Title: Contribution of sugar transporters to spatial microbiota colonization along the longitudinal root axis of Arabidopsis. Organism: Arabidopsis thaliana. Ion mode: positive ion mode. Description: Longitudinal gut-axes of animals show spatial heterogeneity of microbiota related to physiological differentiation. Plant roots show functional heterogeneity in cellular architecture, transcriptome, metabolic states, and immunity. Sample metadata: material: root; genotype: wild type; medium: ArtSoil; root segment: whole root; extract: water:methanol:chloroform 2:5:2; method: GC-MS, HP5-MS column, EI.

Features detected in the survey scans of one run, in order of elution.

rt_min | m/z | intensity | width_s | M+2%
8.05 | 66.020 | 8.3e3 | 2 | -
8.05 | 133.041 | 5.6e3 | 1 | -
8.05 | 150.052 | 4.1e3 | 2 | -
8.05 | 100.017 | 3.9e3 | 2 | -
8.05 | 87.031 | 3.4e3 | 1 | -
8.05 | 233.099 | 3.1e3 | 1 | -
8.05 | 171.075 | 2.3e4 | 2 | -
8.05 | 173.058 | 1.1e4 | 1 | -
8.05 | 130.059 | 1.1e4 | 2 | -
8.05 | 146.080 | 9.0e3 | 2 | -
8.05 | 99.036 | 8.7e3 | 2 | -
8.05 | 132.032 | 6.5e3 | 2 | -
8.06 | 174.110 | 3.1e4 | 1 | 9
8.06 | 86.041 | 5.2e3 | 2 | -
8.08 | 155.041 | 1.1e4 | 1 | -
8.08 | 128.030 | 3.5e3 | 1 | -
8.08 | 110.019 | 1.3e4 | 1 | -
8.08 | 131.033 | 4.0e3 | 7 | -
8.13 | 100.020 | 3.9e3 | 2 | -
8.14 | 248.073 | 3.7e3 | 2 | -
8.15 | 131.085 | 8.4e3 | 1 | -
8.15 | 66.020 | 4.9e3 | 2 | -
8.16 | 117.070 | 1.8e4 | 1 | -
8.16 | 116.063 | 8.1e3 | 1 | -
8.16 | 101.040 | 6.6e3 | 1 | -
8.16 | 89.040 | 5.9e3 | 1 | -
8.16 | 100.073 | 5.8e3 | 1 | -
8.16 | 127.059 | 3.3e3 | 1 | -
8.20 | 194.072 | 5.6e3 | 1 | -
8.21 | 110.019 | 2.4e4 | 2 | -
8.21 | 336.041 | 1.4e4 | 1 | -
8.21 | 241.044 | 6.9e3 | 1 | 13
8.21 | 211.002 | 3.8e3 | 2 | -
8.21 | 227.030 | 3.2e3 | 2 | -
8.29 | 175.145 | 2.7e4 | 2 | 1
8.29 | 190.169 | 3.8e3 | 2 | -
8.32 | 118.049 | 5.2e3 | 1 | -
8.32 | 159.070 | 4.0e3 | 2 | -
8.32 | 144.045 | 9.4e3 | 2 | -
8.32 | 74.046 | 8.3e3 | 2 | -
8.32 | 133.082 | 6.5e3 | 1 | -
8.32 | 130.030 | 6.4e3 | 1 | -
8.32 | 146.062 | 5.2e3 | 1 | -
8.32 | 88.056 | 5.1e3 | 2 | -
8.32 | 219.106 | 4.6e3 | 2 | -
8.32 | 100.019 | 4.3e3 | 2 | -
8.32 | 234.094 | 4.0e3 | 2 | -
8.32 | 103.055 | 3.9e3 | 2 | -
8.32 | 61.010 | 3.7e3 | 3 | -
8.32 | 66.518 | 3.4e3 | 1 | -
8.32 | 133.012 | 3.2e3 | 2 | -
8.32 | 80.533 | 3.2e3 | 1 | -
8.33 | 130.066 | 8.0e3 | 21 | -
8.33 | 85.099 | 4.5e3 | 2 | -
8.33 | 71.084 | 4.1e3 | 2 | -
8.34 | 117.037 | 1.7e4 | 1 | -
8.34 | 201.127 | 1.7e4 | 1 | 6
8.34 | 129.035 | 5.8e3 | 2 | -
8.34 | 131.046 | 5.5e3 | 1 | -
8.36 | 228.063 | 5.0e3 | 1 | -
8.38 | 131.084 | 6.2e3 | 1 | -
8.39 | 103.019 | 5.1e3 | 2 | -
8.39 | 186.091 | 6.6e3 | 2 | 10
8.39 | 82.064 | 3.3e3 | 1 | -
8.42 | 131.082 | 4.2e3 | 1 | -
8.44 | 110.019 | 4.0e3 | 2 | -
8.44 | 86.040 | 2.2e4 | 2 | 5
8.44 | 100.056 | 2.0e4 | 2 | -
8.44 | 133.047 | 8.8e3 | 1 | -
8.44 | 130.062 | 7.9e3 | 1 | -
8.44 | 131.035 | 6.5e3 | 3 | -
8.45 | 262.143 | 5.6e3 | 2 | 14
8.46 | 259.075 | 4.8e3 | 1 | 10
8.50 | 158.133 | 1.4e4 | 1 | -
8.51 | 71.084 | 1.0e4 | 2 | -
8.51 | 85.099 | 6.2e3 | 2 | -
8.53 | 374.085 | 7.2e3 | 2 | -
8.53 | 175.058 | 2.7e4 | 1 | -
8.53 | 159.063 | 2.3e4 | 1 | -
8.53 | 373.085 | 2.1e4 | 2 | 23
8.53 | 116.062 | 2.1e4 | 1 | -
8.53 | 130.070 | 1.7e4 | 2 | -
8.53 | 91.052 | 1.4e4 | 1 | -
8.53 | 305.064 | 1.4e4 | 1 | -
8.53 | 86.970 | 1.2e4 | 2 | -
8.53 | 107.010 | 1.1e4 | 1 | -
8.53 | 128.063 | 9.9e3 | 1 | -
8.53 | 174.086 | 9.6e3 | 1 | -
8.53 | 87.023 | 7.3e3 | 1 | -
8.53 | 263.127 | 7.0e3 | 1 | -
8.53 | 73.330 | 6.9e3 | 2 | -
8.53 | 86.993 | 6.8e3 | 1 | -
8.53 | 102.039 | 6.2e3 | 1 | -
8.53 | 162.050 | 6.2e3 | 1 | -
8.53 | 241.047 | 5.7e3 | 2 | -
8.53 | 191.292 | 5.1e3 | 2 | -
8.53 | 167.962 | 4.6e3 | 2 | -
8.53 | 99.022 | 4.5e3 | 1 | -
8.53 | 219.242 | 3.8e3 | 1 | -
8.53 | 359.039 | 3.5e3 | 2 | -
8.53 | 73.393 | 3.5e3 | 1 | -
8.53 | 301.602 | 3.1e3 | 1 | -
8.54 | 318.088 | 3.1e4 | 1 | -
8.54 | 106.968 | 3.0e4 | 1 | -
8.54 | 122.967 | 2.9e4 | 1 | -
8.54 | 70.022 | 2.7e4 | 2 | -
8.54 | 85.045 | 2.3e4 | 1 | -
8.54 | 145.048 | 2.3e4 | 2 | -
8.54 | 223.075 | 2.3e4 | 1 | -
8.54 | 181.954 | 2.2e4 | 1 | -
8.54 | 88.951 | 2.1e4 | 1 | -
8.54 | 76.030 | 2.1e4 | 1 | -
8.54 | 87.060 | 2.1e4 | 1 | -
8.54 | 60.031 | 2.0e4 | 1 | -
8.54 | 195.995 | 2.0e4 | 1 | -
8.54 | 239.064 | 2.0e4 | 1 | -
8.54 | 229.029 | 1.7e4 | 1 | -
8.54 | 119.995 | 1.7e4 | 1 | -
8.54 | 177.984 | 1.7e4 | 1 | -
8.54 | 133.259 | 1.6e4 | 1 | -
8.54 | 103.970 | 1.6e4 | 2 | -
8.54 | 175.003 | 1.4e4 | 1 | -
8.54 | 179.971 | 1.3e4 | 1 | -
8.54 | 175.978 | 1.2e4 | 2 | -
8.54 | 90.941 | 1.2e4 | 2 | -
8.54 | 165.967 | 1.2e4 | 1 | -
8.54 | 287.035 | 1.1e4 | 1 | -
8.54 | 137.974 | 1.1e4 | 1 | -
8.54 | 160.985 | 1.1e4 | 2 | -
8.54 | 138.982 | 1.1e4 | 1 | -
8.54 | 66.020 | 1.0e4 | 2 | -
8.54 | 100.994 | 1.0e4 | 2 | -
8.54 | 163.968 | 9.9e3 | 1 | -
8.54 | 78.023 | 9.8e3 | 1 | -
8.54 | 251.982 | 9.7e3 | 1 | -
8.54 | 101.993 | 9.7e3 | 1 | -
8.54 | 103.996 | 9.5e3 | 2 | -
8.54 | 306.949 | 9.4e3 | 2 | -
8.54 | 154.986 | 9.4e3 | 1 | -
8.54 | 125.993 | 9.4e3 | 1 | -
8.54 | 297.052 | 9.2e3 | 2 | -
8.54 | 238.974 | 8.8e3 | 1 | -
8.54 | 120.028 | 8.6e3 | 1 | -
8.54 | 308.955 | 8.5e3 | 2 | -
8.54 | 121.982 | 8.4e3 | 2 | -
8.54 | 78.990 | 7.7e3 | 1 | -
8.54 | 387.136 | 7.4e3 | 1 | -
8.54 | 311.064 | 7.2e3 | 1 | -
8.54 | 183.965 | 7.2e3 | 2 | -
8.54 | 108.954 | 6.8e3 | 1 | -
8.54 | 63.000 | 6.6e3 | 1 | -
8.54 | 313.297 | 5.9e3 | 1 | -
8.54 | 237.050 | 5.9e3 | 2 | -
8.54 | 198.970 | 5.8e3 | 1 | -
8.54 | 158.973 | 5.5e3 | 1 | -
8.54 | 105.977 | 5.5e3 | 1 | -
8.54 | 197.985 | 5.3e3 | 1 | -
8.54 | 106.013 | 5.2e3 | 1 | -
8.54 | 314.637 | 5.0e3 | 1 | -
8.54 | 62.011 | 4.7e3 | 2 | -
8.54 | 154.005 | 4.6e3 | 1 | -
8.54 | 184.964 | 4.6e3 | 1 | -
8.54 | 313.580 | 4.6e3 | 2 | -
8.54 | 282.030 | 4.2e3 | 1 | -
8.54 | 83.030 | 4.1e3 | 1 | -
8.54 | 96.004 | 4.1e3 | 1 | -
8.54 | 168.955 | 3.7e3 | 1 | -
8.54 | 111.976 | 3.5e3 | 1 | -
8.58 | 175.058 | 3.2e3 | 1 | -
8.63 | 154.990 | 1.3e4 | 1 | 5
8.63 | 181.005 | 1.3e4 | 2 | 6
8.63 | 162.995 | 5.9e3 | 1 | -
8.63 | 136.980 | 3.3e3 | 2 | -
8.65 | 228.063 | 3.1e3 | 1 | -
8.67 | 183.045 | 3.2e3 | 2 | -
8.68 | 341.012 | 6.8e3 | 2 | 23
8.68 | 429.082 | 3.4e3 | 2 | 31
8.70 | 180.045 | 2.5e4 | 1 | 6
8.70 | 136.055 | 1.7e4 | 1 | 5
8.70 | 78.030 | 1.5e4 | 3 | -
8.70 | 106.027 | 7.9e3 | 1 | -
8.74 | 132.049 | 4.4e3 | 2 | -
8.74 | 117.071 | 1.6e4 | 1 | -
8.74 | 219.107 | 1.4e4 | 1 | -
8.74 | 130.066 | 2.6e4 | 2 | -
8.74 | 158.133 | 1.1e4 | 1 | -
8.74 | 146.097 | 7.1e3 | 1 | -
8.74 | 87.048 | 3.3e3 | 1 | -
8.79 | 142.102 | 6.0e3 | 2 | -
8.81 | 131.034 | 3.2e3 | 2 | -
8.89 | 86.041 | 2.2e4 | 1 | 4
8.90 | 276.122 | 1.2e4 | 2 | 16
8.90 | 100.056 | 1.1e4 | 1 | -
8.90 | 133.046 | 9.5e3 | 2 | -
8.90 | 246.111 | 3.2e3 | 1 | -
8.91 | 72.038 | 3.6e3 | 2 | -
8.91 | 247.079 | 2.6e4 | 1 | -
8.91 | 172.053 | 1.1e4 | 1 | -
8.91 | 129.035 | 1.0e4 | 1 | -
8.91 | 131.035 | 7.9e3 | 3 | -
